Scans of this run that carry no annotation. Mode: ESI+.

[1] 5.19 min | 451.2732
60.045 129
60.081 101
62.929 999
64.927 461
65.038 113
67.053 280
69.070 292
70.065 368
71.049 155
71.085 252
73.028 202
73.064 104
77.038 425
79.054 261
81.069 294
83.085 168
85.101 94
87.044 255
88.075 131
89.059 880
91.054 350
93.069 167
95.085 171
105.069 129
107.084 144
109.100 109
123.080 98
133.085 216

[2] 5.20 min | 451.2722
60.081 91
62.928 999
64.927 440
65.038 138
67.054 279
69.070 267
70.064 250
71.048 129
71.085 217
73.028 238
77.038 348
79.054 167
80.054 116
81.070 288
83.085 133
87.043 214
88.075 133
89.059 800
90.976 90
91.054 275
93.069 133
95.084 141
105.069 137
107.084 112
109.100 105
115.053 83
119.084 83
133.086 197

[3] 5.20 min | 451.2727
60.045 148
62.929 999
64.927 489
65.038 157
67.054 283
69.070 231
70.065 301
71.048 120
71.085 305
73.028 181
77.038 311
79.054 177
80.052 116
81.069 217
83.084 155
87.044 266
88.075 111
89.059 849
91.054 299
93.069 171
94.064 101
95.085 161
105.069 134
107.082 99
109.100 111
115.053 108
119.086 94
133.085 262

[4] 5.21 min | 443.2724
60.045 130
62.929 999
64.927 377
65.039 155
67.053 373
69.069 272
70.064 320
71.049 165
71.086 260
73.028 233
77.038 426
79.054 211
81.069 251
83.085 123
85.100 104
87.043 300
89.059 936
91.054 357
93.069 123
95.084 210
97.065 121
102.067 112
105.068 137
107.084 114
109.100 118
119.085 122
121.100 128
133.085 195

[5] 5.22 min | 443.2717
60.044 204
62.929 999
64.927 456
65.038 182
67.053 360
69.034 105
69.069 247
70.065 365
71.049 170
71.085 278
73.028 184
73.064 115
77.038 426
79.054 300
81.069 326
83.085 128
87.044 262
88.075 121
89.059 947
90.975 107
91.054 297
93.069 185
94.065 118
95.085 186
105.068 152
109.100 116
119.084 116
133.086 178

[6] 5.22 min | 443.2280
60.038 213
62.923 999
64.921 392
67.047 321
69.063 247
70.058 375
71.042 109
71.078 216
73.021 207
77.031 364
79.046 235
80.044 87
81.062 318
83.076 90
85.092 88
87.035 222
88.066 93
89.051 866
91.044 297
93.060 163
95.076 197
105.059 96
107.074 145
109.055 97
109.090 106
115.042 118
119.073 122
133.073 231

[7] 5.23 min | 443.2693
60.044 167
62.929 999
64.926 355
65.038 107
67.053 315
69.069 247
70.065 374
71.049 132
71.085 195
73.028 167
77.038 313
79.054 329
81.069 224
83.085 112
87.044 228
88.075 111
89.060 863
90.976 94
91.053 311
93.070 136
95.085 194
97.064 77
105.069 93
107.084 81
109.100 111
123.080 94
133.086 174
168.137 86

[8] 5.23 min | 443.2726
60.045 150
60.080 110
62.929 999
64.927 404
65.038 131
67.054 392
69.070 233
70.065 342
71.049 117
71.085 290
73.028 160
73.065 154
77.038 375
79.053 257
80.050 111
81.069 272
83.084 107
87.044 235
88.074 125
89.059 802
91.053 247
93.068 126
95.085 248
105.069 149
119.085 123
121.066 102
123.080 131
133.085 177

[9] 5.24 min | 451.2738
60.045 205
62.929 999
64.927 395
65.038 128
67.053 316
69.069 273
70.065 345
71.049 140
71.085 258
73.028 160
77.038 330
79.053 252
80.053 150
81.069 197
83.085 130
87.043 173
88.076 158
89.059 901
90.976 126
91.054 307
93.069 153
95.085 211
105.070 125
107.084 152
109.099 91
115.053 95
123.080 121
133.086 204

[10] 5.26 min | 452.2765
60.044 231
62.929 999
64.927 406
65.038 184
67.054 303
69.070 255
70.064 311
71.048 155
71.085 250
73.028 184
77.038 398
79.054 300
81.033 188
81.069 335
83.085 141
87.043 196
89.060 796
91.054 357
93.069 214
95.085 211
107.084 139
119.084 154
125.059 140
154.122 151
168.138 419
220.168 137
362.267 459
448.303 160

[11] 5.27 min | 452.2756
60.044 115
62.929 434
64.927 211
67.054 189
69.070 152
70.065 172
73.028 122
77.038 161
81.033 306
81.069 144
87.044 101
89.059 378
91.053 145
95.084 106
125.059 237
133.085 107
151.110 110
154.121 211
168.137 794
169.140 139
183.101 174
193.085 189
220.168 175
291.159 116
344.258 101
362.268 999
363.271 231
448.303 290

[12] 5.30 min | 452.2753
62.929 999
64.927 471
65.038 232
67.054 250
69.070 176
70.065 325
71.085 274
77.038 291
79.054 289
81.033 337
81.069 240
87.043 174
89.059 821
91.053 403
93.069 252
95.085 252
109.101 160
119.084 149
125.059 232
133.085 200
154.122 302
168.137 892
183.100 248
193.085 171
220.168 231
362.268 950
363.271 235
448.303 359

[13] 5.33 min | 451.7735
60.044 119
60.080 97
62.929 999
64.927 441
65.038 324
67.054 282
69.070 210
70.065 337
71.049 106
71.085 192
73.028 130
77.038 406
79.053 221
80.051 103
81.070 262
83.085 110
87.044 210
88.075 149
89.059 719
91.054 407
93.069 160
95.086 210
105.069 151
107.085 114
109.101 115
133.086 144
168.138 242
362.267 222

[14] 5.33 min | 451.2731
62.929 999
64.927 377
65.038 309
67.054 407
69.069 257
70.065 319
71.048 150
71.085 188
73.028 255
73.064 115
77.038 281
79.054 254
80.049 156
81.069 258
87.043 275
88.075 153
89.059 693
90.976 100
91.054 350
93.069 143
95.085 217
105.069 107
107.085 101
119.085 103
123.080 125
133.086 135
168.137 128
362.267 148

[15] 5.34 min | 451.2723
60.044 136
60.080 112
62.929 999
64.927 415
65.038 346
67.054 308
69.070 280
70.065 318
71.049 170
71.085 247
73.028 261
77.038 470
79.054 239
81.069 291
83.085 187
87.043 185
88.075 165
89.059 789
90.976 123
91.054 311
93.067 133
94.065 113
95.085 175
101.059 111
105.069 139
107.085 111
119.084 120
168.138 116

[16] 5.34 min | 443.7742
60.045 133
60.080 109
62.929 999
64.927 491
65.038 339
67.054 316
69.070 307
70.065 398
71.049 139
71.085 210
73.028 175
77.038 388
79.054 234
80.052 155
81.070 214
83.084 147
87.043 262
89.059 796
90.977 122
91.053 305
93.068 162
95.084 285
105.069 195
107.086 117
109.101 124
123.079 160
133.086 172
362.268 106

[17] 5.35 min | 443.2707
62.929 999
64.927 504
65.038 237
67.054 333
69.070 258
70.065 271
71.049 158
71.085 231
73.028 179
77.038 422
79.054 301
80.050 104
81.069 309
83.085 168
87.043 251
88.075 123
89.059 675
91.054 306
93.069 205
95.085 138
97.064 105
105.069 191
107.084 137
109.101 129
111.080 104
117.069 110
119.084 104
133.085 199

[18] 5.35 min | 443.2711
60.045 102
60.081 96
62.929 999
64.927 319
65.038 362
67.054 274
69.070 282
70.064 311
71.049 205
71.085 154
73.028 203
77.038 440
79.054 280
81.070 277
83.085 129
87.043 162
88.075 176
89.059 685
91.053 313
93.069 138
94.065 109
95.085 164
101.060 109
105.069 100
109.101 189
115.053 94
123.079 103
133.086 203

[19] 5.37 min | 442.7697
60.045 133
62.928 999
64.927 490
65.038 326
67.054 442
69.070 272
70.064 323
71.049 139
71.085 245
73.028 211
77.038 332
79.054 277
81.069 335
83.050 105
83.085 174
87.043 187
89.059 726
90.976 132
91.054 286
93.069 171
95.085 211
97.064 113
101.059 98
105.069 173
107.084 143
109.101 121
123.079 108
133.086 160

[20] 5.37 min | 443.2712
60.080 105
62.928 999
64.927 432
65.038 228
67.054 354
69.069 370
70.065 329
71.049 143
71.085 222
73.028 204
77.038 360
79.053 297
81.070 364
83.085 174
87.044 201
88.075 168
89.059 665
91.054 474
93.069 201
95.085 145
101.060 124
105.069 163
109.100 111
119.084 97
121.098 101
123.079 117
133.084 210
133.099 102

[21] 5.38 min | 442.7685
62.929 999
64.927 461
65.038 182
67.054 584
69.070 348
70.065 313
71.048 149
71.084 167
73.028 198
77.038 300
79.054 267
80.051 82
81.069 412
83.085 141
87.043 164
88.075 131
89.059 599
91.054 309
93.069 195
94.066 90
95.084 315
97.065 96
105.069 136
107.084 154
109.101 104
119.084 102
133.085 164
133.097 93

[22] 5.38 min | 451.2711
60.081 115
62.929 999
64.927 339
65.038 287
67.054 745
69.069 528
70.065 318
71.049 178
71.085 250
73.028 139
77.038 399
79.054 405
81.069 532
83.084 129
87.043 246
88.076 96
89.059 691
90.977 125
91.054 507
93.069 194
95.085 263
105.070 115
107.084 143
109.100 137
119.084 102
123.080 100
133.086 160
184.073 116

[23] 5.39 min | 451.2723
62.929 999
64.927 469
65.038 297
67.054 900
68.052 135
69.069 518
70.065 300
71.049 157
71.085 258
73.028 270
77.038 588
79.054 461
81.069 631
83.085 148
87.044 280
88.075 138
89.059 876
90.976 147
91.054 381
93.069 261
95.085 414
105.069 204
107.085 202
109.100 212
119.084 138
121.100 162
123.079 149
133.086 248

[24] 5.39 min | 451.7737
60.081 191
62.929 999
64.926 522
65.038 300
67.054 903
69.070 517
70.065 295
71.048 169
71.085 219
73.028 173
77.038 409
79.054 500
81.069 658
83.085 185
87.044 254
88.075 124
89.059 721
90.976 137
91.054 391
93.069 252
95.084 323
97.065 133
105.069 157
107.084 116
109.100 167
119.085 155
133.085 196
168.137 158

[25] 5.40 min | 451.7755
60.046 106
60.081 141
62.929 999
64.927 433
65.038 269
67.054 785
69.070 489
70.065 302
71.049 132
71.085 195
73.028 155
77.038 357
79.054 379
81.069 677
83.085 193
87.044 175
88.075 145
89.059 642
90.977 106
91.054 410
93.069 195
95.085 403
105.070 178
107.084 147
109.100 116
119.085 107
133.085 223
168.137 203

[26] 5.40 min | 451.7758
62.929 999
64.927 384
65.039 187
67.054 757
69.069 400
70.065 289
71.049 133
71.085 241
73.028 227
77.039 414
79.054 363
80.053 115
81.070 559
83.085 190
87.044 236
88.075 129
89.059 686
91.053 395
93.069 206
95.085 274
105.069 135
107.085 95
109.100 110
120.081 99
133.085 156
168.137 293
336.229 117
362.267 137

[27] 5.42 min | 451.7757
60.044 140
62.929 999
64.927 429
65.038 180
67.054 431
69.070 403
70.065 321
71.049 170
71.085 255
73.028 213
77.038 352
79.054 348
81.070 419
83.085 148
87.044 220
88.076 123
89.059 763
91.054 405
93.068 228
95.085 205
105.069 136
107.084 154
109.101 120
121.099 160
123.080 115
133.086 194
168.138 270
362.265 136

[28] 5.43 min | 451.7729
60.080 102
62.928 999
64.927 405
65.038 175
67.054 366
69.070 241
70.065 326
71.048 142
71.085 174
73.028 134
77.038 398
79.054 245
80.050 88
81.069 318
83.084 126
87.043 169
89.059 759
91.053 289
93.069 94
95.085 211
99.043 87
105.070 130
107.083 103
109.101 130
121.100 96
123.080 94
133.085 101
168.138 171

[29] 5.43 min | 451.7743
60.081 146
62.929 999
64.927 371
65.038 175
67.054 414
69.069 282
70.065 289
71.049 141
71.085 175
73.028 220
77.038 308
79.054 253
81.069 332
83.085 144
85.100 107
87.044 189
88.076 102
89.059 792
90.976 116
91.053 346
93.069 191
95.084 249
105.069 157
107.084 168
109.100 101
123.080 113
133.087 141
168.137 101

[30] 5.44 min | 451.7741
60.044 131
62.928 999
64.927 421
65.038 155
67.054 349
69.070 290
70.065 265
71.049 151
71.084 150
73.028 162
77.038 390
79.054 224
81.069 279
83.085 163
87.044 230
88.075 113
89.059 708
91.054 321
93.069 188
94.066 89
95.085 221
104.107 116
105.069 159
107.085 140
109.100 139
123.080 145
133.085 119
168.138 144

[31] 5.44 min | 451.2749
60.044 105
62.928 999
64.927 392
65.038 153
67.054 336
69.069 217
70.065 276
71.048 167
71.085 202
73.028 197
73.064 107
77.038 366
79.054 260
80.052 111
81.069 264
83.085 150
87.044 211
88.075 143
89.059 753
91.054 319
93.069 168
95.085 305
97.064 104
105.069 161
109.100 127
119.083 108
133.087 186
184.073 104

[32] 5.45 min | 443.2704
60.044 124
62.929 999
64.927 417
65.038 153
67.054 356
69.070 219
70.065 421
71.049 176
71.085 175
73.028 148
77.038 434
79.054 323
81.070 255
83.085 164
85.100 109
87.043 190
88.075 160
89.059 723
91.053 326
93.069 183
95.085 277
97.064 127
107.085 143
109.101 128
119.084 136
121.100 114
133.086 153
184.071 125

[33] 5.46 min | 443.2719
60.045 90
60.081 102
62.929 999
64.927 475
65.038 165
67.054 375
69.070 286
70.065 312
71.048 145
71.085 225
73.028 206
73.064 144
77.038 349
79.053 208
81.070 238
87.043 186
89.059 807
90.976 98
91.053 401
93.069 136
95.085 211
97.064 101
105.069 162
107.083 134
109.100 140
121.099 108
123.079 118
133.086 185

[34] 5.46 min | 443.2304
60.039 137
62.923 999
64.921 467
65.032 160
67.048 332
69.063 313
70.058 360
71.042 163
71.078 283
73.021 259
77.031 375
79.047 223
80.044 128
81.062 276
82.057 106
85.056 109
85.092 122
87.036 180
88.067 148
89.051 808
91.044 278
93.060 173
95.076 170
105.059 161
107.075 181
109.090 151
119.073 119
133.072 161

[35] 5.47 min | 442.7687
62.929 999
64.927 384
65.038 125
67.054 370
69.069 254
70.065 280
71.049 127
71.085 182
73.028 131
77.038 324
79.054 250
80.051 99
81.069 211
83.085 157
87.043 152
88.075 123
89.059 696
91.054 295
93.069 141
94.066 88
95.085 197
105.069 133
107.085 110
109.101 132
119.084 92
121.100 92
123.080 107
133.086 167

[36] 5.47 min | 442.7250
60.039 92
62.922 999
64.920 413
65.031 143
67.047 291
69.063 256
70.058 347
71.042 165
71.078 198
73.021 166
77.030 326
79.046 221
80.043 115
81.061 247
83.076 85
85.092 88
87.035 175
88.066 148
89.051 699
91.045 201
93.060 147
95.075 268
97.054 120
101.050 84
105.060 149
107.074 130
123.068 87
133.074 137

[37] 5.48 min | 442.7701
62.929 999
64.927 453
65.038 169
67.054 247
69.069 219
70.065 310
71.049 101
71.086 267
72.080 108
73.028 211
77.038 380
79.054 248
80.051 130
81.069 189
83.085 129
87.044 176
88.075 103
89.059 701
91.053 303
93.068 143
95.085 172
101.058 91
105.069 162
107.084 116
109.101 147
121.100 143
123.080 89
133.084 170

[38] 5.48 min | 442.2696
60.045 79
60.080 95
62.928 999
64.927 414
65.038 133
67.054 321
69.069 228
70.065 283
71.048 131
71.086 190
73.028 156
73.064 85
77.038 360
79.054 167
81.069 246
83.085 134
85.100 113
87.043 150
88.075 82
89.059 622
91.054 257
93.069 206
95.085 231
97.065 95
105.069 136
107.084 111
109.101 113
133.085 126

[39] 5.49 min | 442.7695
60.044 90
62.929 999
64.927 440
65.038 137
67.054 297
69.069 258
70.065 266
71.049 203
71.085 175
73.028 240
77.038 383
79.053 184
81.069 332
83.085 140
87.043 184
88.076 107
89.059 574
90.975 90
91.054 243
93.069 141
95.085 231
105.069 110
107.084 137
109.101 119
119.084 142
121.100 87
123.080 104
133.085 175

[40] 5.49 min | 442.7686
60.080 112
62.929 999
64.927 425
65.038 143
67.054 374
69.069 303
70.064 243
71.048 167
71.086 198
73.028 118
77.039 389
79.054 200
81.070 210
83.084 96
87.044 281
88.075 131
89.059 680
90.976 100
91.053 257
93.069 93
95.085 226
105.070 149
107.083 135
109.100 143
115.054 93
123.080 82
123.116 83
133.085 216

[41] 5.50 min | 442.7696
60.080 99
62.928 999
64.927 420
65.038 175
67.053 254
69.069 227
70.065 200
71.048 163
71.086 212
73.028 208
77.038 290
79.053 211
81.068 253
83.085 153
87.044 197
88.075 180
89.059 657
90.976 134
91.054 220
93.068 111
94.066 91
95.085 162
101.059 89
105.069 118
107.084 165
109.100 133
119.085 105
133.086 199

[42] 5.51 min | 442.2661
60.044 93
62.929 999
64.927 397
65.038 119
67.053 347
69.070 249
70.065 307
71.049 133
71.085 242
73.028 127
77.038 282
79.054 181
81.069 221
83.085 124
85.100 98
87.043 171
89.059 687
90.976 117
91.054 300
93.070 92
95.084 206
105.069 102
107.084 107
109.101 122
119.084 95
121.100 115
133.085 193
184.073 90

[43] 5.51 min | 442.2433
62.923 999
64.920 466
65.032 183
67.047 370
69.063 275
70.059 275
71.042 143
71.078 294
73.021 177
77.030 251
79.046 265
80.043 127
81.062 259
83.077 113
87.035 196
88.067 110
89.051 563
91.045 202
93.060 150
95.075 227
105.059 118
107.074 108
109.090 149
119.072 104
121.088 109
123.069 135
133.075 190
184.054 103

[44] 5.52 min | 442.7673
60.044 107
62.929 999
64.927 482
65.038 221
67.054 396
69.070 232
70.065 281
71.048 215
71.085 264
73.028 187
73.064 95
77.038 331
79.054 208
81.069 258
83.085 120
87.044 210
88.075 164
89.059 592
91.054 330
93.069 148
95.085 194
105.070 114
107.084 127
109.101 105
119.085 108
121.101 100
123.080 155
133.086 192

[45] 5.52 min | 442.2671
60.080 112
62.929 999
64.927 385
65.039 242
67.054 372
69.069 243
70.066 314
71.085 203
73.028 202
77.038 395
79.054 340
80.050 133
81.069 326
83.085 193
87.044 262
88.075 101
89.059 738
90.977 99
91.054 249
93.069 192
95.085 207
105.069 164
107.085 105
109.100 145
115.053 115
119.085 133
123.080 98
133.085 144

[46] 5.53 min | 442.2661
60.081 151
62.929 999
64.927 506
65.038 177
67.054 366
69.069 293
70.065 340
71.050 186
71.085 254
73.028 264
77.038 496
79.054 221
81.069 330
83.085 108
87.044 296
88.075 155
89.059 717
91.054 347
93.068 173
95.085 267
97.101 114
105.069 126
107.084 140
111.080 113
121.101 123
123.082 115
133.085 150
184.073 161

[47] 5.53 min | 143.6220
60.044 113
60.082 119
62.929 999
64.927 465
65.038 165
67.054 309
69.070 275
70.065 359
71.049 115
71.085 200
73.027 199
77.038 405
79.054 306
80.051 154
81.069 231
83.084 167
87.044 239
88.076 104
89.059 871
91.054 384
93.069 215
95.085 257
97.065 101
105.069 108
107.085 127
109.100 161
123.080 140
133.086 205

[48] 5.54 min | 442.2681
62.929 999
64.927 405
65.039 170
67.053 316
69.069 267
70.065 315
71.050 130
71.085 202
73.028 151
77.038 486
79.054 231
81.069 252
83.085 202
87.044 268
88.075 140
89.059 785
90.976 136
91.054 345
93.068 181
95.085 257
97.064 118
105.069 184
107.084 128
109.100 104
117.066 115
121.100 107
131.085 109
133.085 190

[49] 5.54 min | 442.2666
60.080 84
62.929 999
64.927 446
65.038 128
67.054 299
69.069 209
70.065 261
71.049 141
71.085 223
73.028 97
77.038 317
79.054 256
81.069 245
83.085 121
85.101 103
87.044 253
89.059 710
91.054 235
93.069 185
94.066 98
95.086 200
97.065 88
105.069 105
107.084 106
109.101 168
115.054 82
123.079 113
133.087 156

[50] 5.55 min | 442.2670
60.081 115
62.928 999
64.927 432
65.038 183
67.054 315
69.069 250
70.065 225
71.048 178
71.085 266
73.028 199
77.038 431
79.054 233
80.051 167
81.069 305
83.085 153
85.101 100
87.043 225
88.075 110
89.059 753
90.976 128
91.053 326
93.069 136
95.085 198
105.069 128
109.100 133
123.080 134
133.086 155
227.200 97

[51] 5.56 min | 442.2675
60.045 96
60.081 104
62.928 999
64.927 505
65.038 118
67.054 297
69.069 282
70.065 264
71.048 114
71.086 172
73.028 220
77.038 350
79.054 250
80.049 101
81.070 222
83.085 142
87.044 229
88.075 116
89.060 741
90.977 124
91.054 275
93.069 195
95.085 279
105.069 116
107.084 110
109.100 107
133.085 151
227.199 109

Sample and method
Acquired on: 6540 Q-TOF LC/MS
Preparation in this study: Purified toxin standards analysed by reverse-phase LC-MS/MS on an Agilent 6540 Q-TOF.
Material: azaspiracid AZA-6
Run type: standard
Title: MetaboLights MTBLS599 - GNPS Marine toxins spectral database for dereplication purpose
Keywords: GNPS Metabolomics MetaboLights
